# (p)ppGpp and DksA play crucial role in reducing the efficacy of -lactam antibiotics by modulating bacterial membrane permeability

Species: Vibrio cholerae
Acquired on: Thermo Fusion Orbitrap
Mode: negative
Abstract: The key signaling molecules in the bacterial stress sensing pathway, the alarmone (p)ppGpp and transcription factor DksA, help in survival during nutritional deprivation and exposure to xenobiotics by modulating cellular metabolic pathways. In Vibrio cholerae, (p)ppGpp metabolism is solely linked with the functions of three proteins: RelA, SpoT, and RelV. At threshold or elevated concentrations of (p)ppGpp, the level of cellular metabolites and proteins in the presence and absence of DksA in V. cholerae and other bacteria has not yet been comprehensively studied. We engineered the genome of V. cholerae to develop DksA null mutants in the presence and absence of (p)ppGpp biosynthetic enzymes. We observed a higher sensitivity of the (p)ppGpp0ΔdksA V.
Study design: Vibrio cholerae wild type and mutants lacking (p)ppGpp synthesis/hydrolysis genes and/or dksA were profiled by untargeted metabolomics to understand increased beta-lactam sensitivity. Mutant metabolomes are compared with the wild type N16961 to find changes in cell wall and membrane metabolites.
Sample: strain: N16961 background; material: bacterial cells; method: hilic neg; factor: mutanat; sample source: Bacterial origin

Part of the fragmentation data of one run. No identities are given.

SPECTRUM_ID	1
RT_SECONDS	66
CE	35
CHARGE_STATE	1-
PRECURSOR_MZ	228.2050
59.0134,80
228.2047,10000
//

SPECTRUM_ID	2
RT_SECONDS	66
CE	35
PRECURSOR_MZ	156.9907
59.0135,10000
//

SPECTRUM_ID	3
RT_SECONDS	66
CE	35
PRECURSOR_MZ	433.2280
57.9754,898
59.0135,532
374.2445,10000
//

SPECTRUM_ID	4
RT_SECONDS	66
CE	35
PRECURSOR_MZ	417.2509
59.0135,3113
374.2444,10000
375.2477,987
//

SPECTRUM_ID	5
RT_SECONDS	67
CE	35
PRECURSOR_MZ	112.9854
68.9954,10000
//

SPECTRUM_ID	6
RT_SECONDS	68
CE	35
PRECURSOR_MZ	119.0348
59.0135,10000
//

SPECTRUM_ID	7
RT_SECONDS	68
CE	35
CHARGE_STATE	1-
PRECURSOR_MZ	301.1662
59.0135,5029
149.0088,724
208.9058,674
217.0718,7700
223.0276,3105
225.0246,1255
255.2326,2222
285.1339,2937
301.1658,10000
//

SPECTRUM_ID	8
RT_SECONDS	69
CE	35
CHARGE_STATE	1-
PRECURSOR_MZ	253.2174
209.1544,59
253.2169,10000
//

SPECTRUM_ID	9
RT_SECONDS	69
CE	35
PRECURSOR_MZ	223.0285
59.0134,1425
74.9904,3591
93.0008,1047
120.1244,648
149.0092,3003
164.8361,629
223.0280,10000
//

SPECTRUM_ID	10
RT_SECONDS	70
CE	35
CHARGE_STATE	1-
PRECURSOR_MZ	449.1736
57.9752,9475
59.0134,2861
61.9878,10000
78.9584,5365
80.9742,4361
139.1749,2856
173.7979,3054
242.9812,2732
385.1784,5962
385.7033,2718
388.2585,3758
//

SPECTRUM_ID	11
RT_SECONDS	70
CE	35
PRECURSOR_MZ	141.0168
59.0135,10000
//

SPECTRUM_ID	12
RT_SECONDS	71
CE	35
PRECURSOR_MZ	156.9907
59.0135,10000
//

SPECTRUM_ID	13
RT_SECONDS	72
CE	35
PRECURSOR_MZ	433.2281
57.9753,905
59.0135,551
374.2443,10000
//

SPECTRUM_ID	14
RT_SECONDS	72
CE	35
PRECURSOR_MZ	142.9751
59.0135,10000
//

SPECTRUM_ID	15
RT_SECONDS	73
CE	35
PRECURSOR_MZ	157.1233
59.0135,10000
//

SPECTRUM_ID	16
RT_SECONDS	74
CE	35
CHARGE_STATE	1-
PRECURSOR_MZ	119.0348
59.0135,10000
//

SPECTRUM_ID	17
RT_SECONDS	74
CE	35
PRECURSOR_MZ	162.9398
61.9880,10000
91.0549,255
//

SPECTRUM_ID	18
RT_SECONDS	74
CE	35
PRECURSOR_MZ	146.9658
61.9880,10000
//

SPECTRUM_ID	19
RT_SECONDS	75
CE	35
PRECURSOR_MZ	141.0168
59.0135,10000
//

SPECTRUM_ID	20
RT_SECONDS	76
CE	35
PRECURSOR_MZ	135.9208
61.9880,10000
92.0261,420
108.0448,826
//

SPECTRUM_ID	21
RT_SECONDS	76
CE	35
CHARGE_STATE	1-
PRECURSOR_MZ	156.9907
59.0135,10000
//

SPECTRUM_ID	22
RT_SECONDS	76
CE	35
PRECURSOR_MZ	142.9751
59.0135,10000
//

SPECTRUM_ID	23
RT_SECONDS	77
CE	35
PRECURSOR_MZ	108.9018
51.5314,8486
53.4290,9199
70.5384,10000
//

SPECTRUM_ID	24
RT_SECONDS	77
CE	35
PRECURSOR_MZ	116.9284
57.0327,1390
59.0134,5381
99.9254,10000
103.9355,1771
116.9281,9272
//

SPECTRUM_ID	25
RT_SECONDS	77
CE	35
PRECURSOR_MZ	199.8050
53.0154,6085
55.0334,5115
150.8749,6512
156.1026,8692
162.8385,10000
180.8682,6092
//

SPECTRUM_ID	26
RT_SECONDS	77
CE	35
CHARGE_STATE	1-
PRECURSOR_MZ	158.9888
59.0135,10000
60.0168,233
61.0176,413
//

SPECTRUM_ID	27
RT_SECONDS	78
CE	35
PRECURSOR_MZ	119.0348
59.0135,10000
//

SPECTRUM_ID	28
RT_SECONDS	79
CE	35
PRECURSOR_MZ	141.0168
59.0135,10000
78.9185,377
//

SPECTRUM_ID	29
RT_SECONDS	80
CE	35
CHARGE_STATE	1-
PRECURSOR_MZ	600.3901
85.0689,77
108.9013,120
109.9441,64
110.8984,93
255.2326,87
263.7303,79
504.9286,72
564.4122,283
596.2249,83
600.3891,10000
//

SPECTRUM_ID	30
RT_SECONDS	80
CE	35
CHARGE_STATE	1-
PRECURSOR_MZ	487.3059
78.9585,67
84.0458,56
97.9898,54
134.0045,60
247.0446,67
258.1654,62
279.3477,69
330.2085,61
339.8734,59
451.3288,167
487.3051,10000
//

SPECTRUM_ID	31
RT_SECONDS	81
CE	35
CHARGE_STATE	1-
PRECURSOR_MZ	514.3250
61.9880,10000
//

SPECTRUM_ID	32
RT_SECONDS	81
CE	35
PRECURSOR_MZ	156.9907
59.0135,10000
//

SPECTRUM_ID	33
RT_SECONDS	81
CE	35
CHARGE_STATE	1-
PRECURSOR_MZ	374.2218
59.0134,2772
78.9183,2542
92.9275,2108
94.9244,2834
96.0901,1639
107.9871,1477
108.9015,1964
149.0728,1785
232.1095,2918
283.0203,1769
355.1500,2077
374.2208,10000
//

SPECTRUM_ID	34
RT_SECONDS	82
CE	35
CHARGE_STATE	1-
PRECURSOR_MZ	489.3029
54.9195,192
66.9178,185
76.0490,197
92.0332,172
92.9274,182
94.9241,184
108.9012,397
127.0769,190
154.0653,209
166.1666,184
184.8911,172
189.1535,178
396.1602,190
399.1402,189
415.2085,209
482.2018,218
489.3025,10000
//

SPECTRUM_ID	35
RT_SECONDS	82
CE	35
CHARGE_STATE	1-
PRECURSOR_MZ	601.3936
64.0159,297
92.9275,317
110.8985,401
183.0183,349
199.1997,286
352.3169,356
502.0426,374
546.5972,335
565.4161,640
596.7637,304
601.3928,10000
//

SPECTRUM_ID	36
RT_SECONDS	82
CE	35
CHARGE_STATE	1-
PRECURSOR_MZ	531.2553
78.9185,10000
//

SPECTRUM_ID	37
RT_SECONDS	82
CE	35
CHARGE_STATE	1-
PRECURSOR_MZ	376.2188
59.0134,6431
59.9385,3091
78.9184,6953
80.9163,9341
95.9951,3184
98.9902,3308
149.0994,3159
231.8382,3179
297.9205,3826
369.8069,3882
376.2187,10000
//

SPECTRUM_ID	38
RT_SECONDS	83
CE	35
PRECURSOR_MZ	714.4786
60.9011,346
65.8870,391
87.0661,375
92.9273,613
108.9018,570
110.8982,563
136.0661,397
149.9981,748
150.0047,571
150.0114,555
157.1734,392
205.7813,410
247.2070,414
253.2169,10000
281.2482,3435
409.1646,424
478.2939,709
488.1722,482
501.8615,406
569.2991,422
714.4715,3708
//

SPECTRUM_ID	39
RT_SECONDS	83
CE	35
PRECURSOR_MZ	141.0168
59.0135,10000
78.9185,600
//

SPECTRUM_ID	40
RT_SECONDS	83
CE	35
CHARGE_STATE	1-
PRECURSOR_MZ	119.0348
59.0135,10000
//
